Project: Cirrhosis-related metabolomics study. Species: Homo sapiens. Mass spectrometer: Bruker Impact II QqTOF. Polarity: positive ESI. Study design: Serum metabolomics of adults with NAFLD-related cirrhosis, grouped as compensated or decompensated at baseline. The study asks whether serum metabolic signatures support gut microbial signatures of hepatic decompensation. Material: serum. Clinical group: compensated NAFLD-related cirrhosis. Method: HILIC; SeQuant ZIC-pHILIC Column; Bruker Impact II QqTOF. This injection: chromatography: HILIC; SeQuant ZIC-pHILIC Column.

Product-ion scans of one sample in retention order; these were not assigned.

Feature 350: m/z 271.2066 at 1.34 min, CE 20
mz_values = [253.1965];
intensity_values = [9999];

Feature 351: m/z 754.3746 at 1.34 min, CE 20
mz_values = [271.2042, 288.2319, 289.2337, 290.2467, 388.2146];
intensity_values = [2483, 9999, 2174, 1792, 2964];

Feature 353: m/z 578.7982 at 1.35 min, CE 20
mz_values = [271.2045, 288.2326];
intensity_values = [5048, 9999];

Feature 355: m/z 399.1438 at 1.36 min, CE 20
mz_values = [249.1273, 399.1382];
intensity_values = [8402, 9999];

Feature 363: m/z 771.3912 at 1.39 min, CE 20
mz_values = [271.2051, 288.2313, 289.2351, 388.2135, 754.3591];
intensity_values = [2191, 9999, 1885, 962, 1191];

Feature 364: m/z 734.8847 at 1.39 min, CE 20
mz_values = [288.2301, 330.2082];
intensity_values = [9999, 4270];

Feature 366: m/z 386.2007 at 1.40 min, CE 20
mz_values = [255.2083];
intensity_values = [9999];

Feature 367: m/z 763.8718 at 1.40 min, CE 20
mz_values = [288.2316, 388.2167];
intensity_values = [9999, 2140];

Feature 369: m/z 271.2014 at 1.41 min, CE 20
mz_values = [253.1949];
intensity_values = [9999];

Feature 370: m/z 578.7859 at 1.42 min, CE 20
mz_values = [271.2029, 288.2321];
intensity_values = [5122, 9999];

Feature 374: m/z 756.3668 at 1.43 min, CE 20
mz_values = [271.2051, 272.2084, 273.2205, 288.2311, 289.2346, 290.2462, 306.2415, 386.1977, 388.2145, 389.2167];
intensity_values = [3493, 958, 2108, 9999, 2285, 3720, 1110, 944, 3820, 909];

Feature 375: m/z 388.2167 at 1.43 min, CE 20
mz_values = [255.2107];
intensity_values = [9999];

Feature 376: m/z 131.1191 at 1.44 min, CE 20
mz_values = [86.0965, 89.0715];
intensity_values = [9999, 3108];

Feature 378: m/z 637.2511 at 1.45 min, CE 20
mz_values = [250.9872, 268.0146];
intensity_values = [9999, 4585];

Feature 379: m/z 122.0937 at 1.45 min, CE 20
mz_values = [122.0967];
intensity_values = [9999];

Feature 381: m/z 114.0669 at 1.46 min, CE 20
mz_values = [70.0650, 114.0679];
intensity_values = [9999, 6088];

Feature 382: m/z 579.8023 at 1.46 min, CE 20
mz_values = [271.2034, 288.2291];
intensity_values = [4919, 9999];

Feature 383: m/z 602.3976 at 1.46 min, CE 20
mz_values = [602.4060];
intensity_values = [9999];

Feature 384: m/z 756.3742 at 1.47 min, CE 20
mz_values = [271.2044, 273.2184, 288.2303, 289.2352, 290.2466, 291.2513, 306.2405, 388.2148, 389.2177];
intensity_values = [2951, 1349, 9999, 2054, 4069, 987, 1074, 4445, 1033];

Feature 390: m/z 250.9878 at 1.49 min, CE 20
mz_values = [223.9772];
intensity_values = [9999];

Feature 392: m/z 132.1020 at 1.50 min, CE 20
mz_values = [86.0966];
intensity_values = [9999];

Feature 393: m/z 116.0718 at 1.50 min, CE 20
mz_values = [70.0652, 72.0807];
intensity_values = [3376, 9999];

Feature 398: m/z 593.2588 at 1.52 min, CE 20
mz_values = [206.0487, 223.0741];
intensity_values = [9999, 4497];

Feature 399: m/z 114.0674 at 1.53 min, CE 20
mz_values = [70.0657, 114.0667];
intensity_values = [7963, 9999];

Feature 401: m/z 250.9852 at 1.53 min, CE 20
mz_values = [241.9868];
intensity_values = [9999];

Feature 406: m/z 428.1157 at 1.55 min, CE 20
mz_values = [206.0480, 207.0502, 208.0455, 223.0753];
intensity_values = [9999, 743, 627, 4907];

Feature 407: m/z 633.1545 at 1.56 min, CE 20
mz_values = [206.0481, 207.0512, 223.0744, 224.0763, 225.0727, 411.0871, 428.1136];
intensity_values = [4370, 444, 9999, 795, 430, 834, 1549];

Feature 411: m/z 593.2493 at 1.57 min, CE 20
mz_values = [206.0492, 223.0741];
intensity_values = [9999, 4057];

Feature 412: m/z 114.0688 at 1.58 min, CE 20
mz_values = [70.0651, 114.0664];
intensity_values = [9999, 9154];

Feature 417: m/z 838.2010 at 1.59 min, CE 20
mz_values = [206.0481, 223.0741, 224.0774, 411.0898, 428.1156, 429.1172, 430.1122, 633.1546, 634.1603];
intensity_values = [1700, 9999, 1077, 1833, 7670, 1193, 822, 1578, 410];
